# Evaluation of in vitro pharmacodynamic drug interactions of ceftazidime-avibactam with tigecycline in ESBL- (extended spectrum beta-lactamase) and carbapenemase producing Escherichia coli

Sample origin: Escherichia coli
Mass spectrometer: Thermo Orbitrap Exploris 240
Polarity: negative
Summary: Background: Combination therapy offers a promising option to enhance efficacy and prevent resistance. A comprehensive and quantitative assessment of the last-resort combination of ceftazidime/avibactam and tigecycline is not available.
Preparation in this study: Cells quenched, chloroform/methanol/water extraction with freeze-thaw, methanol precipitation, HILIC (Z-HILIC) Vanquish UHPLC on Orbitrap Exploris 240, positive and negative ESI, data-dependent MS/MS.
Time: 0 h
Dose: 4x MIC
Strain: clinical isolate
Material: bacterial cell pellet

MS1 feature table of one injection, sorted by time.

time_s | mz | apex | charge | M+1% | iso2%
374 | 356.1722 | 1.8e5 | 1 | 19 | -
375 | 289.9217 | 9.0e5 | 1 | 7 | 48
375 | 296.0694 | 1.9e5 | 1 | 15 | 15
375 | 293.9174 | 1.7e5 | - | - | -
375 | 231.0363 | 1.5e5 | - | - | -
375 | 266.0712 | 1.5e5 | - | - | -
375 | 283.9078 | 1.4e5 | - | - | -
375 | 235.0453 | 9.0e4 | - | - | -
376 | 61.0183 | 2.1e6 | - | - | -
376 | 186.0458 | 9.5e5 | - | - | -
376 | 239.0354 | 4.0e5 | - | - | -
376 | 331.1048 | 2.2e5 | - | - | -
376 | 153.0608 | 1.7e5 | - | - | -
376 | 221.0125 | 1.5e5 | - | - | -
376 | 312.0471 | 1.2e5 | - | - | -
376 | 171.0152 | 9.9e4 | - | - | -
376 | 346.0273 | 9.3e4 | - | - | -
376 | 156.0536 | 4.8e5 | - | - | -
376 | 236.0609 | 4.8e5 | - | - | -
376 | 153.0545 | 4.6e5 | - | - | -
376 | 347.0789 | 1.3e5 | - | - | -
376 | 162.9402 | 1.0e5 | - | - | -
376 | 105.0510 | 9.6e4 | - | - | -
377 | 148.0440 | 1.4e6 | - | - | -
377 | 176.8263 | 3.0e5 | - | - | -
377 | 252.0348 | 2.2e5 | - | - | -
377 | 136.8634 | 1.6e5 | - | - | -
377 | 281.9108 | 1.2e5 | - | - | -
377 | 212.0165 | 1.1e5 | - | - | -
378 | 132.8681 | 6.3e5 | - | - | -
378 | 61.0182 | 2.2e6 | 1 | 4 | -
378 | 172.8323 | 4.6e5 | - | - | -
378 | 254.0803 | 2.3e5 | 1 | 10 | 34
378 | 351.9709 | 2.0e5 | 1 | 12 | -
378 | 437.2146 | 1.7e5 | 1 | 13 | -
378 | 322.0774 | 1.2e5 | - | - | -
378 | 88.0405 | 1.1e5 | - | - | -
379 | 141.0171 | 1.8e6 | - | - | -
379 | 353.9679 | 2.3e5 | 1 | 13 | 64
379 | 179.0383 | 8.9e4 | - | - | -
379 | 61.0181 | 2.2e6 | - | - | -
379 | 73.0296 | 4.8e5 | - | - | -
381 | 198.8534 | 8.9e4 | 1 | 18 | -
381 | 171.9472 | 9.5e4 | - | - | -
382 | 173.8315 | 2.9e5 | - | - | -
382 | 198.8534 | 1.1e5 | 1 | 14 | 61
383 | 73.0296 | 5.1e5 | - | - | -
384 | 176.8263 | 4.4e5 | - | - | -
385 | 61.0182 | 2.1e6 | - | - | -
385 | 141.0171 | 2.0e6 | - | - | -
386 | 195.8554 | 1.5e6 | - | - | -
386 | 174.8292 | 1.2e6 | - | - | -
386 | 173.8315 | 3.4e5 | 1 | 18 | 30
386 | 199.8514 | 2.7e5 | - | - | -
387 | 132.8681 | 4.7e5 | - | - | -
387 | 179.0383 | 9.6e4 | - | - | -
388 | 197.8524 | 1.8e6 | - | - | -
388 | 176.8263 | 4.9e5 | - | - | -
388 | 201.8484 | 2.9e5 | - | - | -
388 | 173.0821 | 1.3e5 | 1 | 14 | -
389 | 141.0171 | 2.1e6 | - | - | -
389 | 199.8494 | 4.7e5 | - | - | -
389 | 171.8345 | 3.3e5 | - | - | -
389 | 156.9911 | 5.8e5 | - | - | -
389 | 174.8273 | 4.6e5 | - | - | -
390 | 73.0296 | 4.4e5 | - | - | -
391 | 156.9913 | 5.2e5 | - | - | -
392 | 173.8315 | 3.0e5 | - | - | -
395 | 132.8681 | 4.9e5 | - | - | -
396 | 141.0171 | 2.1e6 | - | - | -
396 | 146.9662 | 2.0e6 | - | - | -
396 | 156.9911 | 5.7e5 | - | - | -
396 | 127.0015 | 1.7e5 | - | - | -
397 | 132.8681 | 4.4e5 | - | - | -
397 | 61.0182 | 2.1e6 | - | - | -
397 | 173.8315 | 2.4e5 | - | - | -
399 | 179.0383 | 1.1e5 | - | - | -
399 | 61.0182 | 2.1e6 | - | - | -
399 | 141.0171 | 1.8e6 | - | - | -
401 | 61.0183 | 1.9e6 | - | - | -
401 | 121.0887 | 6.9e5 | - | - | -
402 | 146.9662 | 1.6e6 | - | - | -
402 | 156.9911 | 5.3e5 | - | - | -
402 | 127.0015 | 1.8e5 | - | - | -
403 | 136.8634 | 1.1e5 | - | - | -
404 | 116.0719 | 6.8e5 | - | - | -
404 | 156.9911 | 4.8e5 | - | - | -
406 | 116.0719 | 1.3e6 | - | - | -
406 | 288.1932 | 6.0e5 | 1 | 14 | -
406 | 132.8681 | 5.0e5 | - | - | -
406 | 264.1487 | 4.6e5 | 1 | 10 | 28
406 | 291.1677 | 3.3e5 | 1 | 11 | -
407 | 176.8264 | 1.9e5 | - | - | -
407 | 210.9500 | 8.9e4 | - | - | -
407 | 172.8324 | 1.8e5 | - | - | -
407 | 211.9468 | 9.6e4 | - | - | -
408 | 215.1290 | 9.5e4 | 1 | 12 | -
408 | 304.0976 | 9.5e4 | - | - | -
409 | 61.0182 | 2.1e6 | - | - | -
409 | 155.0020 | 2.8e5 | 1 | 5 | 5
